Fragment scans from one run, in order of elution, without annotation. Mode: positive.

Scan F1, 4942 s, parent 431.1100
# m/e,Intensity (%)
208.9020,15
210.9932,7
237.0161,56
318.8907,58
320.8982,100
321.8412,4
343.0786,18
371.1629,8
386.2637,4
412.4077,5
413.3089,21
414.3570,4

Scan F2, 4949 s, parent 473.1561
# m/e,Intensity (%)
103.0749,16
116.9674,17
181.0829,4
195.0350,100
209.0762,4
237.0815,37
255.1209,6
267.1201,8
296.9385,5
341.1560,6
361.1554,11
417.2172,13

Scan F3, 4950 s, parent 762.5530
# m/e,Intensity (%)
100.1117,100
184.0722,78
495.2634,7
551.3250,16
607.3875,11

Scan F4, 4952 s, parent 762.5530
# m/e,Intensity (%)
184.0197,20
607.4583,10
663.5278,100
744.7645,8

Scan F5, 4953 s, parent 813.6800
# m/e,Intensity (%)
184.0081,100
628.6864,21
673.6854,5
753.7131,8
754.8168,8
755.8054,7
794.8594,6
795.8301,41
796.7188,5

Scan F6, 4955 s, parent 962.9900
# m/e,Intensity (%)
602.9922,10
691.8978,11
703.5238,11
800.5823,13
832.8667,12
876.8979,10
904.9072,53
919.7305,13
924.5726,16
927.9056,22
930.7532,15
944.7859,34
945.8134,100
954.0817,9

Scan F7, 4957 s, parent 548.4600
# m/e,Intensity (%)
305.2264,15
417.3172,11
418.3704,12
448.5224,18
449.4544,43
450.3680,10
475.4849,15
488.5400,34
489.3618,14
512.3137,15
529.8962,17
530.4965,100
531.3867,68
532.2161,12

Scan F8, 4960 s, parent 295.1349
# m/e,Intensity (%)
123.0681,7
149.1258,7
177.0787,4
193.0609,5
207.1006,8
221.2097,4
235.0418,13
237.0447,100
249.1238,9
253.1250,11
259.1846,8
267.1373,6
277.1666,93
278.0696,5

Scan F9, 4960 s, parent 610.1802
# m/e,Intensity (%)
149.0441,16
167.0547,4
221.0831,28
239.0936,14
266.9979,4
281.0498,17
283.2617,9
285.0083,30
299.0604,19
344.9746,5
355.0680,100
400.9823,11
415.0343,10
418.9930,6

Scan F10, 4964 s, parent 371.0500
# m/e,Intensity (%)
128.9734,31
146.9972,31
194.9892,21
241.2032,28
259.1772,100
268.2054,9
295.0680,9
309.2558,9
311.1212,19
328.9780,98
352.3210,17
353.2430,44
354.2672,12
355.0528,81

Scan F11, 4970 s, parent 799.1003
# m/e,Intensity (%)
495.4709,14
545.6133,16
657.7782,26
699.6436,15
711.5958,17
737.9390,25
739.0284,26
739.6631,98
740.6356,34
741.4012,21
755.7458,26
763.4706,14
780.8563,61
781.8647,100

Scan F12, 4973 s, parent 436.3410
# m/e,Intensity (%)
100.0771,37
322.9207,4
376.3007,5
391.3042,100
417.4902,7
418.3902,22
419.3044,7

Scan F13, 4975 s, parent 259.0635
# m/e,Intensity (%)
156.9583,47
175.0907,26
185.1812,14
188.1698,10
199.2278,24
203.1791,16
213.0276,10
216.1676,9
217.1239,68
224.1239,10
227.1804,13
231.2109,28
241.1732,100
242.1226,64

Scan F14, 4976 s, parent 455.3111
# m/e,Intensity (%)
251.1052,12
267.0999,18
307.1024,12
315.1633,31
325.1431,24
329.1565,19
367.1868,25
395.2941,45
397.2551,23
399.2328,15
413.3176,12
419.3281,17
437.3128,100
438.3394,39

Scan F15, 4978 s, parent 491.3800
# m/e,Intensity (%)
333.2271,9
391.3500,7
392.3672,8
403.3671,16
417.4004,15
431.3469,36
433.3386,14
435.2569,12
445.2707,7
446.3044,9
449.8009,19
455.2796,16
473.3848,100
474.3238,25

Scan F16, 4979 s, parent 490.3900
# m/e,Intensity (%)
391.3036,83
402.1609,13
427.3369,12
430.2590,23
431.2640,11
432.3950,18
433.4547,12
445.3469,54
450.1151,14
454.2570,17
455.3397,18
472.3846,100
473.4469,58
481.7860,16

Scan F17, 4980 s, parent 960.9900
# m/e,Intensity (%)
629.4174,5
700.9160,8
743.7518,10
773.4375,6
842.8981,7
898.5540,17
900.8151,12
903.0005,40
917.0269,7
925.9918,47
928.9390,6
942.8484,40
943.8483,100
945.2264,5

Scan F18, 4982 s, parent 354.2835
# m/e,Intensity (%)
103.0834,100
175.0841,69
337.2886,28

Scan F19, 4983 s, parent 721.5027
# m/e,Intensity (%)
100.1119,10
112.9983,5
150.8780,6
184.0725,100
185.0758,18
318.9361,5
420.0890,6
697.0463,6
703.0382,6

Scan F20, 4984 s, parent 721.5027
# m/e,Intensity (%)
409.3597,19
475.4772,16
489.1516,16
535.5094,15
591.3823,16
623.5701,33
633.5295,15
661.4891,77
663.4667,22
664.5397,17
685.1198,23
702.9556,31
703.6901,100
704.6213,16

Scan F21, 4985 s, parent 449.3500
# m/e,Intensity (%)
95.0853,10
97.1004,15
100.1114,11
109.1005,29
123.0790,12
123.1162,18
137.1315,12
149.0223,24
150.0254,16
151.1455,10
254.0792,9
273.0561,12
431.3130,21
449.3548,100

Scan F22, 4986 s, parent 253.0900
# m/e,Intensity (%)
100.1117,6
108.9260,59
116.9674,6
126.9365,13
132.9622,18
150.9727,5
168.9831,100
179.0669,4
195.0347,6
211.0295,22
235.1664,4

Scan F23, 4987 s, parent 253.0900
# m/e,Intensity (%)
123.1315,5
169.0079,9
179.2120,5
193.0617,21
195.0631,18
211.0121,100
211.8679,4
217.1936,18
235.1571,63
236.0213,4

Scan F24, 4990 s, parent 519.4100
# m/e,Intensity (%)
255.1060,14
327.2743,9
387.2429,15
431.3734,11
445.4182,13
457.5489,8
459.1532,23
461.2883,24
473.5158,8
474.4804,12
483.4969,11
500.5508,9
501.4697,100
502.4438,17

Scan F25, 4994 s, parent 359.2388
# m/e,Intensity (%)
122.9713,14
191.1371,18
211.1986,23
247.2108,22
271.2442,20
285.1823,21
299.2163,35
301.2838,14
313.2743,16
314.3550,12
317.1081,24
331.2218,14
341.2421,100
342.1747,40

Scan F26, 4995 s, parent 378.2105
# m/e,Intensity (%)
97.0642,87
97.1010,46
99.0437,58
100.1118,64
109.1006,61
120.8534,39
123.0801,100
123.1168,54
141.8346,40
223.1768,43
244.9803,39
289.2446,46
320.0017,53
360.2742,80

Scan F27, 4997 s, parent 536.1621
# m/e,Intensity (%)
149.0442,54
167.0547,12
221.0835,12
223.0622,10
239.0936,6
281.0500,74
299.0605,100
326.9648,5
341.0163,10
344.9748,21
359.0270,15
415.0349,44
417.8554,7
476.8685,9

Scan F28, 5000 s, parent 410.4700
# m/e,Intensity (%)
100.1195,1
216.9318,8
323.2686,1
336.2935,1
350.2279,4
351.2267,2
352.2012,2
365.2012,1
369.1801,2
374.3127,2
375.3018,2
392.4176,13
393.3119,7
410.4752,100

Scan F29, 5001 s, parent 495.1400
# m/e,Intensity (%)
259.0634,100
383.1385,6
439.2007,21

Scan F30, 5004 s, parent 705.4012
# m/e,Intensity (%)
183.9844,5
259.0089,57
469.3993,100
564.5693,5
579.4474,13
645.5674,13
647.5521,5
687.0477,9
687.7624,14

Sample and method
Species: Mus musculus
Acquired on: LTQ Orbitrap Velos
Preparation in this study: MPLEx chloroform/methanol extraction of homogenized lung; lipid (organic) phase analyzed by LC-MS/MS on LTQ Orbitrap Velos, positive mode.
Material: lung
Time: 1 days
Method: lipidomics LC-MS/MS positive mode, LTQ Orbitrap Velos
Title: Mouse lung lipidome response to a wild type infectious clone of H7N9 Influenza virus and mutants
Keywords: omics, lipidomics, H7N9
